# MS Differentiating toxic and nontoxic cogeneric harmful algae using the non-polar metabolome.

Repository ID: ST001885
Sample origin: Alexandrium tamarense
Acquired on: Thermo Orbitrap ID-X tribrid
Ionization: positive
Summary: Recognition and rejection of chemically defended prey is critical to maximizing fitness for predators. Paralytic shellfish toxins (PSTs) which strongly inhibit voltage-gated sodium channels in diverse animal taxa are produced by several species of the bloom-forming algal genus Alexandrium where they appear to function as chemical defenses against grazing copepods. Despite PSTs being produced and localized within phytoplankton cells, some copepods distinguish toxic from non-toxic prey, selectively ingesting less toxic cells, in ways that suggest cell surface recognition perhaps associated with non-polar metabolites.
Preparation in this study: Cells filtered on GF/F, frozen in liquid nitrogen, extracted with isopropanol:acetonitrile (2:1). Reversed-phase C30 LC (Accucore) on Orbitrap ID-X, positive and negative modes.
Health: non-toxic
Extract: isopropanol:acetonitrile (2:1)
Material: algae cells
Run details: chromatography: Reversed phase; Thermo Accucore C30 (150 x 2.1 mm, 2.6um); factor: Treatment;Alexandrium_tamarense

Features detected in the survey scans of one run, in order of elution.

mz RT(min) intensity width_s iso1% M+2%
858.645 3.73 1.2e6 11 61 23
924.692 3.73 1.1e6 6 53 -
405.213 3.73 1.0e6 8 27 -
371.316 3.73 7.9e5 12 - -
746.572 3.73 5.2e5 4 42 -
392.288 3.73 4.6e5 12 - -
865.615 3.73 3.3e5 4 48 -
863.626 3.73 3.2e5 4 - -
825.583 3.73 3.0e5 6 50 -
798.589 3.74 2.1e6 7 57 -
821.589 3.74 1.8e6 4 - -
478.389 3.74 1.2e6 7 26 -
1149.654 3.74 1.0e6 4 56 26
416.373 3.74 4.6e5 11 40 -
766.547 3.75 1.6e6 5 53 10
771.502 3.75 8.4e5 4 43 12
812.544 3.75 5.6e5 4 55 -
437.345 3.76 3.6e5 9 - -
820.593 3.76 3.0e5 3 - -
838.619 3.76 1.6e6 4 65 -
717.526 3.76 4.2e5 4 52 -
1044.668 3.76 2.8e5 4 - -
792.563 3.77 2.9e6 5 51 13
656.525 3.77 2.6e6 2 49 -
797.518 3.77 1.5e6 3 55 10
413.266 3.77 5.0e5 4 - -
655.505 3.77 4.5e5 2 - -
636.520 3.77 3.3e5 2 42 -
1292.912 3.77 3.2e5 2 - -
952.687 3.77 3.0e5 3 48 -
1244.912 3.78 8.5e5 2 - -
937.586 3.78 7.2e5 3 33 -
649.423 3.78 4.8e5 2 - -
892.630 3.78 4.3e5 4 - -
593.457 3.78 3.6e5 2 - -
627.460 3.78 3.5e5 3 - -
606.530 3.78 3.1e5 3 - -
932.631 3.79 2.9e6 3 46 17
611.467 3.79 1.1e6 3 46 -
842.650 3.79 4.7e5 2 - -
907.558 3.79 4.0e5 3 51 -
1075.639 3.79 3.8e5 2 58 -
831.570 3.79 3.8e5 2 - -
564.619 3.80 8.0e5 4 - -
834.564 3.80 7.1e5 3 - -
881.610 3.81 2.8e6 4 49 -
576.462 3.81 2.4e6 5 38 -
1624.188 3.82 1.4e6 7 - -
687.534 3.82 1.4e6 6 46 -
794.202 3.83 1.8e6 6 - -
807.084 3.83 1.7e6 6 - -
1611.692 3.83 1.2e6 4 129 -
670.508 3.83 1.1e6 4 - -
795.191 3.83 9.9e5 5 - -
808.099 3.83 8.7e5 6 - -
173.449 3.84 2.4e6 7 - -
1622.181 3.84 1.9e6 6 - -
1609.185 3.84 1.7e6 6 - -
200.276 3.84 7.6e5 7 - -
738.528 3.85 8.6e5 4 - -
200.277 3.85 5.8e5 6 - -
692.531 3.86 2.2e6 3 - -
1623.184 3.87 2.3e6 6 - -
173.448 3.87 2.2e6 4 - -
396.420 3.87 9.8e5 7 - -
1610.188 3.87 1.9e6 6 108 -
764.544 3.88 2.5e6 4 44 -
1500.168 3.88 1.2e6 4 - -
1851.304 3.88 7.5e5 7 - -
1481.069 3.89 2.4e6 3 106 77
643.472 3.89 7.2e5 3 - -
727.534 3.89 7.1e5 5 - -
831.570 3.89 6.6e5 4 - -
728.567 3.90 1.9e6 4 47 -
333.242 3.90 1.4e6 2 - -
939.512 3.90 1.0e6 3 - -
928.636 3.90 1.0e6 3 - -
446.420 3.90 1.0e6 3 - -
840.634 3.90 9.3e5 4 - -
1546.101 3.90 6.2e5 3 - -
745.502 3.91 2.3e6 4 50 -
768.578 3.91 2.3e6 3 40 -
661.483 3.91 2.0e6 3 50 -
718.546 3.91 7.9e5 3 - -
690.509 3.92 2.3e6 5 - -
768.562 3.92 1.8e6 4 43 13
726.530 3.92 1.3e6 3 - -
767.484 3.92 1.2e6 3 64 -
790.560 3.92 8.9e5 4 51 -
782.593 3.92 8.4e5 3 - -
602.478 3.92 6.2e5 4 - -
1507.022 3.92 6.0e5 2 - -
699.439 3.92 4.8e5 3 - -
1343.940 3.93 7.1e5 3 78 -
832.606 3.93 2.9e5 4 - -
588.499 3.94 7.5e5 4 43 -
873.607 3.94 6.0e5 4 - -
1626.127 3.94 4.1e5 3 119 -
772.630 3.95 2.3e6 4 55 15
772.572 3.95 1.2e6 7 47 -
726.588 3.95 1.1e6 4 52 -
1579.067 3.95 1.1e6 3 84 49
618.476 3.95 6.8e5 4 47 -
773.518 3.95 4.4e5 4 - -
1651.111 3.96 1.4e6 4 105 73
858.646 3.96 8.4e5 6 70 -
705.520 3.96 7.5e5 4 - -
924.692 3.96 5.8e5 5 60 -
937.569 3.96 4.5e5 5 - -
844.593 3.96 4.4e5 5 47 -
904.651 3.96 4.2e5 4 70 -
676.492 3.96 2.9e5 4 - -
862.604 3.97 1.9e6 4 58 20
987.601 3.97 1.1e6 4 66 27
1656.066 3.97 6.6e5 3 102 52
872.603 3.97 5.5e5 7 - -
644.492 3.97 3.4e5 5 - -
918.667 3.97 3.2e5 4 53 -
920.561 3.97 2.9e5 6 - -
953.563 3.98 8.2e5 5 54 20
861.510 3.98 7.4e5 5 49 -
1085.922 3.98 4.0e5 3 89 -
1004.719 3.98 3.3e5 3 58 -
516.462 3.98 3.2e5 4 - -
815.724 3.99 1.4e6 6 59 -
562.504 3.99 6.1e5 3 40 -
774.549 3.99 4.4e5 6 56 -
762.781 3.99 4.3e5 6 - -
1241.985 3.99 3.9e5 3 99 -
734.557 3.99 3.5e5 4 35 -
540.583 3.99 3.0e5 4 - -
469.484 4.00 2.0e6 5 34 -
498.536 4.00 1.4e6 4 36 -
871.868 4.00 9.0e5 4 62 15
794.578 4.00 7.7e5 5 44 19
919.558 4.00 4.9e5 6 - -
522.597 4.00 4.7e5 4 40 -
483.500 4.00 4.6e5 5 29 -
447.428 4.01 2.3e6 5 32 6
941.527 4.01 1.5e6 4 70 19
936.991 4.01 1.4e6 3 63 -
985.891 4.01 8.1e5 4 69 31
1365.966 4.01 7.2e5 3 97 49
1296.307 4.01 3.5e5 3 87 -
951.006 4.01 3.5e5 3 80 -
1035.906 4.01 3.2e5 4 - -
799.534 4.01 3.0e5 6 - -
1061.922 4.01 3.0e5 4 42 -
860.588 4.02 2.0e6 4 55 13
808.570 4.02 4.7e5 4 36 -
682.541 4.02 4.6e5 8 39 -
1640.143 4.02 4.5e5 4 81 69
543.441 4.02 4.2e5 4 35 -
1057.888 4.02 3.9e5 4 76 -
1007.872 4.03 1.5e6 4 75 20
561.451 4.03 9.1e5 3 34 -
659.465 4.03 6.9e5 7 41 -
606.509 4.03 6.2e5 6 38 -
702.507 4.03 3.5e5 5 35 -
1193.893 4.03 2.8e5 4 101 47
822.586 4.04 1.0e6 6 - -
1143.877 4.04 6.6e5 4 90 24
656.525 4.04 6.6e5 5 36 -
867.568 4.04 5.1e5 5 - -
1036.910 4.04 3.1e5 4 - -
999.289 4.04 3.0e5 3 40 -
749.518 4.05 2.6e6 4 41 11
845.586 4.05 1.4e6 6 59 -
633.449 4.05 1.4e6 5 43 12
1646.201 4.05 6.3e5 3 111 52
842.651 4.05 6.2e5 4 68 24
590.478 4.05 3.9e5 3 59 -
808.651 4.05 3.5e5 4 39 -
772.594 4.05 3.3e5 4 - -
675.534 4.06 2.2e6 4 43 10
658.508 4.06 2.1e6 4 43 15
754.583 4.06 1.1e6 4 50 21
852.635 4.06 1.1e6 4 59 17
680.490 4.06 3.1e5 3 - -
913.586 4.07 1.6e6 4 56 18
760.557 4.07 8.8e5 8 47 -
1194.818 4.09 1.3e6 4 67 35
752.604 4.09 1.1e6 4 49 -
609.449 4.09 4.0e5 3 44 -
1222.849 4.09 3.8e5 3 110 55
604.494 4.10 8.6e5 4 45 -
937.569 4.10 4.0e5 6 84 34
817.511 4.10 3.7e5 4 54 -
674.536 4.10 3.2e5 4 - -
731.536 4.11 8.2e5 6 48 -
694.496 4.11 7.0e5 4 49 12
708.512 4.11 6.9e5 4 43 16
448.451 4.11 3.9e5 4 38 -
701.550 4.12 1.3e6 4 48 9
451.462 4.12 9.6e5 4 30 -
405.213 4.12 7.1e5 29 - -
684.523 4.12 6.9e5 4 42 11
538.567 4.12 5.9e5 4 33 -
416.373 4.12 5.7e5 20 - -
687.498 4.12 5.0e5 4 45 -
